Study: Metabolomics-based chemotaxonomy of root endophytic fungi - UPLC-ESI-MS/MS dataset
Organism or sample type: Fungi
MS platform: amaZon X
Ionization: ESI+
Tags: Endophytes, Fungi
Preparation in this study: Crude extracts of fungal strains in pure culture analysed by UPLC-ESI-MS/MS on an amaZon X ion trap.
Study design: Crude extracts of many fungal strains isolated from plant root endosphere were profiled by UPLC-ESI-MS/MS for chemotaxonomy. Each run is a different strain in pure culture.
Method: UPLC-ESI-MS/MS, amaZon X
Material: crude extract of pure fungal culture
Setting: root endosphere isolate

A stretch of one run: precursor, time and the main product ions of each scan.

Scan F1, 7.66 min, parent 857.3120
(348.8236, 7)
(644.1406, 67)
(645.1654, 16)
(646.1960, 32)
(731.2081, 13)
(732.2088, 34)
(748.2264, 9)
(749.2515, 24)
(750.2212, 100)
(751.1735, 35)
(751.3417, 9)
(752.2615, 31)
(808.2065, 6)
(820.2142, 15)
(837.3032, 20)
(838.2347, 31)
(839.2385, 25)
(840.2184, 15)

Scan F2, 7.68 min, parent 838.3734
(406.0142, 7)
(422.9719, 16)
(423.9607, 18)
(436.9716, 100)
(437.8975, 33)
(454.9400, 6)
(469.9575, 5)
(522.1201, 5)
(633.1159, 6)
(732.1925, 33)
(733.2776, 22)
(734.2415, 16)
(739.1502, 11)
(805.2986, 5)
(808.0849, 5)
(819.2850, 32)
(820.2475, 21)
(821.3283, 12)

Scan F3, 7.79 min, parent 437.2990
(230.9592, 7)
(242.9076, 5)
(259.0219, 5)
(302.9426, 100)
(303.9589, 14)
(404.9278, 4)
(406.0535, 5)
(406.9567, 13)
(407.9338, 6)
(416.8969, 7)
(417.8036, 6)

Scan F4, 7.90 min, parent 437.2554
(222.7722, 9)
(249.8966, 7)
(275.9903, 12)
(302.9564, 100)
(303.9277, 9)
(332.0403, 14)
(336.8353, 13)
(347.8970, 9)
(359.8655, 11)
(368.9285, 13)
(376.0228, 12)
(391.9334, 8)
(395.8023, 6)
(403.9185, 46)
(404.8433, 22)
(405.0173, 6)
(405.9512, 8)
(420.0529, 5)

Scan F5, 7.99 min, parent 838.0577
(422.0170, 15)
(436.9845, 10)
(440.0265, 4)
(732.1730, 12)
(733.2139, 7)
(804.3477, 16)
(805.3557, 15)
(806.3081, 100)
(807.2724, 60)
(818.2836, 11)
(819.2540, 8)
(820.2473, 25)
(821.2355, 12)

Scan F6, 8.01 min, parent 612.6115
(326.0843, 13)
(350.0016, 5)
(366.0879, 5)
(416.7420, 5)
(469.9374, 7)
(508.0207, 6)
(540.2115, 7)
(558.2051, 10)
(559.2161, 7)
(575.1207, 10)
(576.1204, 38)
(576.2939, 25)
(577.2406, 17)
(593.2115, 6)
(594.2671, 100)
(595.2676, 47)
(596.0163, 8)
(596.4562, 6)

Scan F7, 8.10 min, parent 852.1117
(436.0667, 32)
(436.9862, 100)
(437.9761, 22)
(834.2381, 7)

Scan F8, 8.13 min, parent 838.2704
(335.9749, 8)
(419.9032, 11)
(420.9860, 10)
(421.9919, 26)
(422.9818, 9)
(424.0595, 42)
(435.9576, 15)
(436.9715, 100)
(437.9461, 21)
(452.9819, 18)
(664.1146, 11)
(732.1839, 10)
(801.2037, 14)
(803.2339, 9)
(818.3525, 15)
(819.2164, 14)
(820.2094, 42)
(821.2651, 22)

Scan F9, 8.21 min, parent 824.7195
(326.8799, 5)
(408.0208, 21)
(409.0077, 17)
(410.9394, 5)
(437.0316, 19)
(438.0067, 13)
(438.9311, 100)
(439.9265, 65)
(440.9103, 14)
(684.1122, 5)
(764.3170, 16)
(765.2630, 8)
(776.2914, 5)
(794.2915, 91)
(795.2790, 50)
(796.2646, 10)
(806.2773, 11)
(807.3434, 10)

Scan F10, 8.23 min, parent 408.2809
(211.9451, 34)
(225.8207, 57)
(226.8969, 17)
(235.1780, 7)
(306.8654, 10)
(316.9396, 16)
(318.0214, 7)
(335.9755, 43)
(367.9292, 10)
(370.1492, 9)
(376.0536, 8)
(377.9485, 18)
(378.9291, 18)
(380.0571, 8)
(387.9900, 33)
(388.9286, 10)
(389.9445, 100)
(390.8659, 9)

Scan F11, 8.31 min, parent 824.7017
(408.9867, 10)
(436.9240, 11)
(437.9898, 11)
(438.9255, 94)
(439.9222, 58)
(440.8781, 12)
(684.1373, 10)
(760.3347, 8)
(764.3076, 18)
(791.3430, 41)
(792.4240, 18)
(793.3657, 13)
(794.2915, 100)
(795.2699, 52)
(796.3138, 13)
(805.3226, 15)
(806.2809, 30)
(807.3063, 25)

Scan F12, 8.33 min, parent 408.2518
(211.8651, 7)
(300.9279, 7)
(305.8796, 34)
(316.9595, 10)
(319.9899, 18)
(335.9311, 100)
(336.7786, 20)
(336.9286, 5)
(347.9592, 16)
(353.2404, 7)
(360.1714, 21)
(362.0531, 6)
(373.9591, 8)
(375.0214, 5)
(379.1471, 8)
(387.9902, 26)
(389.0448, 15)

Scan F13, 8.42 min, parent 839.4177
(406.9895, 11)
(422.9333, 16)
(436.9597, 23)
(437.9817, 20)
(438.8888, 15)
(439.9183, 17)
(441.8844, 10)
(523.1890, 10)
(732.2331, 21)
(733.3246, 18)
(734.1596, 34)
(806.3026, 36)
(807.3265, 20)
(808.2240, 20)
(809.3154, 13)
(820.2780, 100)
(821.2723, 41)
(822.3020, 40)

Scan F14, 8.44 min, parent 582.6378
(368.0097, 11)
(392.0096, 10)
(410.0417, 21)
(546.1668, 10)
(564.1568, 100)
(565.1846, 32)
(566.2299, 6)

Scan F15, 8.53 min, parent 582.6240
(307.9869, 7)
(351.0432, 7)
(367.9924, 7)
(368.1405, 4)
(392.0840, 22)
(393.0158, 4)
(410.0866, 20)
(410.9969, 9)
(443.1744, 9)
(480.1160, 7)
(484.0531, 5)
(522.8083, 5)
(546.1570, 13)
(547.3519, 4)
(564.1797, 100)
(565.2043, 42)
(566.1246, 5)

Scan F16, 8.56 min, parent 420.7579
(248.0065, 8)
(263.9510, 10)
(275.9066, 5)
(387.9940, 100)
(389.0183, 23)
(389.9848, 11)

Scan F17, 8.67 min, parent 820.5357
(388.0103, 53)
(389.0329, 39)
(389.9669, 17)
(420.0203, 100)
(420.9994, 32)
(421.9875, 33)
(736.3094, 8)
(737.2281, 7)
(738.2334, 15)
(787.2939, 9)
(788.2385, 10)
(789.2319, 7)
(802.1979, 4)

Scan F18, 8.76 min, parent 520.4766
(183.9460, 100)
(184.9876, 5)
(502.1501, 99)
(503.2265, 25)

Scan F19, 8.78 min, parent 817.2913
(387.9477, 46)
(388.1270, 12)
(388.9771, 21)
(419.9581, 100)
(420.9718, 15)
(519.8345, 12)
(552.0238, 7)
(608.9910, 9)
(635.0847, 8)
(680.2404, 9)
(693.8972, 7)
(734.3438, 11)
(735.2168, 13)
(736.1417, 9)
(771.1786, 12)
(786.3490, 15)
(799.3811, 13)
(815.4437, 7)

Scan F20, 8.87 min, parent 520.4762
(183.9853, 52)
(207.8653, 5)
(420.8778, 12)
(437.8794, 5)
(444.0640, 6)
(486.9757, 4)
(502.1254, 100)
(502.3218, 15)
(503.0974, 35)
(504.2408, 10)

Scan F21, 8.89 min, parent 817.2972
(349.8670, 32)
(353.9595, 37)
(387.9865, 77)
(438.9133, 47)
(501.0234, 34)
(599.5531, 43)
(718.2658, 55)
(727.1472, 35)
(780.2238, 44)
(781.1507, 100)
(782.0778, 32)
(783.2424, 32)
(786.6479, 37)
(787.8072, 34)
(798.3605, 71)
(799.2784, 75)
(799.9924, 60)
(815.3873, 40)

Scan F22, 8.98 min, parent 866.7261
(369.1786, 14)
(481.9551, 18)
(748.0373, 37)
(749.1348, 24)
(750.1566, 18)
(780.1440, 38)
(781.1905, 23)
(816.2023, 41)
(817.3772, 19)
(818.2658, 20)
(833.3859, 14)
(834.2581, 100)
(835.3079, 66)
(836.2755, 81)
(847.2170, 34)
(848.2666, 48)
(849.3331, 67)
(850.2248, 41)

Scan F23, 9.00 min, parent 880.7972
(816.2731, 76)
(817.2610, 39)
(818.2410, 20)
(832.3135, 7)
(847.3762, 8)
(848.3054, 100)
(848.7726, 10)
(849.2290, 53)
(849.8867, 6)
(850.2789, 19)
(864.3251, 11)

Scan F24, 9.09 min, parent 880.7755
(797.1830, 10)
(816.2647, 70)
(817.2657, 44)
(818.2786, 27)
(832.3050, 9)
(847.2249, 10)
(848.3002, 100)
(848.8450, 8)
(849.2720, 45)
(850.3002, 31)
(864.1246, 6)
(864.3659, 10)

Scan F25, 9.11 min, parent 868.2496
(421.8724, 14)
(769.2454, 17)
(780.2150, 21)
(786.3676, 18)
(787.2201, 100)
(800.1865, 13)
(816.2037, 24)
(821.1590, 24)
(822.1756, 21)
(832.2717, 21)
(834.2831, 62)
(835.2927, 49)
(836.2741, 67)
(837.2917, 63)
(848.1828, 15)
(849.2509, 28)
(850.2962, 35)
(851.2795, 18)

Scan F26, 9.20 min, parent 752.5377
(277.0547, 16)
(337.9781, 15)
(347.9167, 13)
(348.9081, 12)
(366.0176, 29)
(451.9854, 31)
(484.3661, 8)
(507.0226, 14)
(549.7411, 13)
(631.4420, 9)
(645.1589, 9)
(705.8345, 10)
(721.1428, 10)
(733.2402, 14)
(734.2565, 20)
(734.7443, 18)
(735.3572, 100)
(736.3607, 29)

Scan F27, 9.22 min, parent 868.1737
(436.9350, 21)
(452.0672, 20)
(467.9527, 17)
(469.9818, 13)
(748.1808, 17)
(762.2308, 16)
(780.2605, 23)
(781.4182, 15)
(816.2156, 14)
(832.2835, 20)
(834.2806, 56)
(835.3288, 34)
(836.3687, 66)
(837.2375, 31)
(848.3050, 100)
(849.3015, 47)
(850.3300, 44)
(851.2554, 15)

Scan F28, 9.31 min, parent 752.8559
(318.0843, 19)
(338.9784, 10)
(349.8657, 8)
(354.1026, 23)
(355.0165, 13)
(366.0032, 19)
(368.0435, 8)
(385.0643, 8)
(387.9254, 100)
(389.1231, 16)
(454.8835, 8)
(458.0509, 8)
(465.0846, 9)
(559.0531, 10)
(733.0850, 16)
(735.3115, 19)
(736.4808, 13)
(737.3595, 11)

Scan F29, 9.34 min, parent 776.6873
(387.9114, 68)
(410.0573, 100)
(460.2112, 51)
(478.0862, 62)
(514.1199, 64)
(545.6609, 54)
(696.1740, 66)
(713.0219, 60)
(715.1879, 71)
(716.4319, 50)
(723.4957, 65)
(729.1257, 81)
(731.2621, 70)
(733.3463, 56)
(741.0529, 63)
(756.6178, 68)
(758.2586, 77)
(766.2094, 67)

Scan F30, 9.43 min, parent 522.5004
(183.9610, 100)
(184.9409, 11)
(385.0735, 4)
(459.4018, 5)
(480.9089, 8)
(504.1747, 61)
(505.1739, 23)

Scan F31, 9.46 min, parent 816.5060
(326.3395, 40)
(387.7943, 42)
(396.9607, 37)
(399.9167, 46)
(401.8655, 42)
(415.8669, 38)
(535.9749, 40)
(678.2271, 39)
(732.9197, 71)
(733.9827, 41)
(735.2585, 47)
(754.0801, 61)
(755.2018, 48)
(798.1774, 100)
(798.4093, 42)
(799.1111, 41)
(799.3287, 48)
(800.4393, 76)

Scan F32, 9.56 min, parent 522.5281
(183.9700, 12)
(480.8562, 6)
(504.1871, 100)
(505.1677, 28)

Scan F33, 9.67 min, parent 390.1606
(221.8889, 30)
(222.8458, 6)
(261.9690, 44)
(263.8657, 6)
(346.0169, 21)
(347.0235, 6)
(361.0529, 4)
(361.8976, 7)
(371.4281, 7)
(371.9331, 100)
(372.7725, 10)
(372.9955, 13)
(373.1599, 4)

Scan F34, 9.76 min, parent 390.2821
(209.9009, 5)
(221.8728, 28)
(233.9897, 4)
(248.8971, 7)
(261.9222, 47)
(262.9935, 4)
(277.8643, 5)
(346.1978, 22)
(360.8030, 11)
(361.9935, 12)
(363.1177, 10)
(369.9912, 13)
(372.0578, 100)
(372.8013, 19)
(373.1606, 60)

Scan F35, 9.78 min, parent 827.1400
(368.0350, 9)
(405.9073, 8)
(421.8391, 6)
(423.9164, 30)
(424.9185, 11)
(457.8974, 39)
(458.9133, 18)
(459.9389, 56)
(460.9243, 17)
(720.2874, 7)
(781.3828, 6)
(788.2400, 13)
(789.3007, 35)
(790.2164, 12)
(791.2860, 100)
(792.2709, 52)
(793.3177, 6)
(807.2605, 8)

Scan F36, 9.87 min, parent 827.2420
(285.0225, 37)
(406.9594, 39)
(423.8446, 66)
(439.8766, 48)
(456.8831, 43)
(459.9683, 45)
(719.1858, 37)
(743.9492, 35)
(745.9865, 35)
(771.1758, 56)
(791.4064, 76)
(792.2598, 100)
(794.1006, 41)
(807.2649, 89)
(808.4651, 60)
(809.3209, 36)
(810.2201, 54)
(825.5392, 91)

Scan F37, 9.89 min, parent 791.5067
(376.9906, 30)
(390.0226, 83)
(395.7723, 21)
(396.2730, 47)
(409.0401, 33)
(417.9696, 21)
(465.2412, 20)
(475.1498, 22)
(526.0850, 26)
(708.1970, 22)
(710.3370, 25)
(745.6804, 23)
(755.3758, 23)
(756.0869, 36)
(773.3525, 59)
(774.2137, 27)
(775.2346, 100)
(789.4415, 36)

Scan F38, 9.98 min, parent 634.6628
(291.0353, 11)
(336.1072, 6)
(490.9204, 6)
(491.1468, 4)
(529.2523, 4)
(552.0112, 18)
(554.0751, 5)
(554.8784, 4)
(617.2805, 100)
(617.8516, 7)
(618.2653, 17)
(619.1513, 4)

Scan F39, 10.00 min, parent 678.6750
(291.1017, 9)
(309.0245, 5)
(310.9905, 5)
(335.0173, 8)
(350.0503, 8)
(352.8344, 6)
(418.9282, 7)
(500.1156, 6)
(564.3655, 5)
(573.1340, 5)
(598.1187, 5)
(616.1780, 6)
(617.2476, 7)
(637.8661, 6)
(660.3235, 6)
(661.3019, 100)
(661.9552, 10)
(662.3380, 19)

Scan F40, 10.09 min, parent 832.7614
(345.9718, 18)
(347.9021, 23)
(364.0225, 20)
(365.9962, 37)
(412.8660, 20)
(414.9724, 14)
(432.8590, 14)
(650.1627, 15)
(659.2244, 15)
(760.2278, 29)
(778.2484, 38)
(779.2231, 22)
(796.2681, 100)
(797.2745, 60)
(813.3297, 18)
(814.3030, 87)
(815.2712, 55)
(816.3118, 20)

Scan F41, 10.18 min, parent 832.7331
(237.9729, 14)
(348.0544, 14)
(364.0528, 16)
(366.0777, 26)
(445.9963, 35)
(446.9607, 34)
(447.9619, 48)
(690.1311, 41)
(691.2039, 17)
(760.2573, 31)
(778.2686, 30)
(779.2626, 16)
(796.2880, 88)
(797.3182, 35)
(812.2403, 37)
(813.3568, 16)
(814.3149, 100)
(815.2661, 53)

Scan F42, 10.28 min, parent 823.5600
(421.9657, 10)
(439.9046, 10)
(440.9262, 6)
(665.1335, 5)
(681.2288, 5)
(683.1558, 48)
(684.1940, 17)
(698.2126, 8)
(699.3041, 9)
(716.2622, 15)
(717.3091, 7)
(785.2932, 73)
(786.2836, 33)
(787.2985, 15)
(803.3348, 100)
(804.3013, 59)
(805.2880, 47)
(806.2607, 28)

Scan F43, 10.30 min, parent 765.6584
(215.9903, 5)
(279.9760, 4)
(350.0215, 26)
(365.9682, 12)
(367.0562, 6)
(368.0079, 100)
(369.0492, 28)
(381.9828, 6)
(383.9939, 50)
(385.0067, 16)
(548.0205, 5)
(747.3259, 6)
(748.2213, 4)

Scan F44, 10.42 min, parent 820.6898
(420.0367, 29)
(421.0197, 25)
(421.9853, 4)
(738.3528, 10)
(739.3838, 6)
(782.3638, 8)
(783.3642, 6)
(784.3107, 97)
(785.2965, 53)
(786.2750, 14)
(800.3528, 13)
(801.3725, 5)
(802.3391, 100)
(803.2493, 53)
(804.2683, 22)

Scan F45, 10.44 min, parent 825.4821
(428.1254, 13)
(439.8435, 14)
(441.9165, 34)
(545.0220, 19)
(683.1089, 21)
(684.1011, 42)
(685.1177, 65)
(686.1172, 34)
(718.2355, 27)
(719.2534, 35)
(788.2451, 15)
(790.3444, 17)
(802.3781, 18)
(806.2791, 80)
(807.2563, 100)
(808.1226, 13)
(808.3852, 22)
(809.2306, 12)

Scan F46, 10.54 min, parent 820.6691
(420.0392, 43)
(421.0504, 46)
(422.0123, 9)
(663.2498, 5)
(738.3428, 9)
(784.2938, 68)
(785.2560, 37)
(786.2960, 14)
(800.4034, 7)
(801.4052, 9)
(802.3253, 100)
(803.2626, 49)
(804.2445, 39)

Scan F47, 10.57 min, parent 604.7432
(504.0113, 14)
(506.0349, 21)
(522.0419, 71)
(523.0972, 25)
(524.0519, 47)
(542.6868, 13)
(543.3707, 12)
(543.7673, 16)
(544.0577, 15)
(545.0245, 16)
(545.2235, 17)
(545.8398, 13)
(546.3213, 12)
(546.7678, 14)
(547.6930, 12)
(602.6491, 100)
(603.0067, 87)
(603.2145, 21)

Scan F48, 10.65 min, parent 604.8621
(522.0494, 62)
(523.0344, 33)
(524.0310, 46)
(543.0724, 22)
(543.4462, 33)
(543.7949, 16)
(544.3156, 29)
(544.8864, 16)
(545.5574, 24)
(546.0229, 20)
(547.4109, 25)
(547.8728, 20)
(572.1151, 98)
(573.0472, 25)
(574.1187, 18)
(602.5137, 54)
(602.8958, 100)
(603.2417, 40)

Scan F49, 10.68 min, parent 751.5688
(348.0366, 8)
(351.0389, 5)
(365.9692, 100)
(367.0354, 20)
(368.0735, 4)
(382.0339, 11)
(382.9937, 5)
(383.9835, 64)
(384.9494, 7)
(470.2001, 5)
(569.1703, 13)
(570.3098, 7)
(595.1585, 5)
(668.2078, 6)
(705.6228, 5)
(709.1885, 6)
(732.1585, 7)
(733.1846, 10)

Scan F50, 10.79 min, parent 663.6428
(350.9636, 23)
(370.9286, 18)
(375.0212, 18)
(407.3031, 20)
(442.9444, 22)
(480.9626, 33)
(482.0098, 36)
(495.0219, 25)
(523.4182, 21)
(533.1807, 18)
(551.1797, 16)
(579.9911, 18)
(607.2696, 100)
(617.1923, 24)
(626.3352, 16)
(643.9686, 30)
(644.4427, 26)
(646.3605, 25)

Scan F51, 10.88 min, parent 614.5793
(192.0531, 10)
(307.2719, 27)
(308.8351, 15)
(327.0555, 10)
(407.9904, 11)
(414.9870, 95)
(415.9595, 31)
(468.8661, 13)
(474.1469, 11)
(532.7811, 12)
(544.5844, 11)
(570.3035, 12)
(573.0580, 11)
(584.1650, 19)
(596.3344, 26)
(597.2930, 100)
(597.9278, 17)
(598.2864, 32)

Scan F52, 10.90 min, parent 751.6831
(348.0551, 20)
(365.9261, 100)
(366.9120, 33)
(368.0214, 40)
(381.8549, 28)
(383.1088, 16)
(383.9342, 84)
(384.9294, 33)
(496.0120, 15)
(668.2370, 15)
(668.9014, 19)
(690.2382, 15)
(692.2630, 40)
(710.3339, 47)
(732.3324, 19)
(733.1536, 33)
(733.4050, 16)
(735.2499, 21)

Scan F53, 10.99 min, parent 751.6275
(238.9911, 10)
(259.8813, 9)
(336.0772, 10)
(347.9821, 19)
(365.9337, 100)
(367.0241, 22)
(382.8502, 13)
(384.0180, 57)
(385.0457, 15)
(552.3629, 14)
(570.2094, 10)
(706.2719, 11)
(709.2986, 22)
(710.0051, 10)
(710.2444, 15)
(732.2626, 23)
(733.3270, 29)
(734.3880, 11)

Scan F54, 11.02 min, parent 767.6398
(337.9608, 7)
(350.0339, 32)
(350.9977, 6)
(365.9450, 9)
(368.0001, 100)
(369.0275, 19)
(381.9856, 5)
(399.9881, 7)
(531.6782, 5)
(717.3392, 6)
(722.1003, 5)
(734.4146, 9)
(735.2548, 88)
(736.3002, 24)
(737.2863, 6)
(748.1767, 8)
(749.3504, 4)
(750.3420, 6)

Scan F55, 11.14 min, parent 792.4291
(422.9191, 30)
(424.0203, 21)
(489.4029, 17)
(603.2942, 24)
(604.1293, 39)
(613.0801, 20)
(669.1154, 15)
(707.1519, 20)
(708.2207, 18)
(709.3460, 27)
(710.3555, 30)
(711.1960, 22)
(746.3333, 16)
(750.1282, 16)
(773.3277, 30)
(774.2553, 100)
(775.2738, 75)
(776.3244, 21)

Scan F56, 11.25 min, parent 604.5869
(421.8546, 9)
(423.7998, 9)
(506.0130, 10)
(522.0591, 41)
(523.0260, 32)
(524.0253, 27)
(541.7216, 12)
(542.2413, 8)
(542.6494, 11)
(543.5352, 12)
(544.0572, 9)
(544.4292, 19)
(546.4048, 15)
(547.8566, 10)
(548.2419, 9)
(581.9926, 9)
(602.1544, 12)
(602.8931, 100)

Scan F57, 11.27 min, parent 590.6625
(425.9273, 4)
(427.8839, 19)
(429.2048, 4)
(507.1021, 5)
(508.0085, 100)
(509.0260, 60)
(510.0133, 53)
(544.1163, 5)
(546.4370, 4)
(572.3270, 5)
(574.3982, 6)

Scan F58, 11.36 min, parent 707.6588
(376.0680, 7)
(422.8426, 11)
(423.8540, 8)
(452.8610, 8)
(543.2744, 8)
(587.3193, 100)
(588.2839, 51)
(589.3147, 14)
(607.2397, 8)
(624.8464, 14)
(643.1103, 9)
(645.8043, 10)
(663.2863, 12)
(663.4510, 8)
(666.5529, 6)
(679.2738, 6)
(690.3262, 8)
(691.4772, 6)

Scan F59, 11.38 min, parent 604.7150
(504.0069, 16)
(506.0735, 16)
(520.9856, 13)
(521.9929, 68)
(523.0092, 27)
(523.9913, 26)
(542.5232, 14)
(542.9272, 19)
(543.2340, 25)
(544.1294, 12)
(545.1101, 29)
(545.7157, 21)
(546.7837, 15)
(547.8550, 12)
(550.0244, 14)
(602.3413, 43)
(602.8098, 100)
(603.0596, 38)

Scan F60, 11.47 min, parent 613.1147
(226.9013, 6)
(228.7908, 18)
(370.9686, 6)
(413.0221, 5)
(527.9934, 6)
(528.8621, 8)
(531.0231, 100)
(532.1132, 45)
(533.1685, 9)
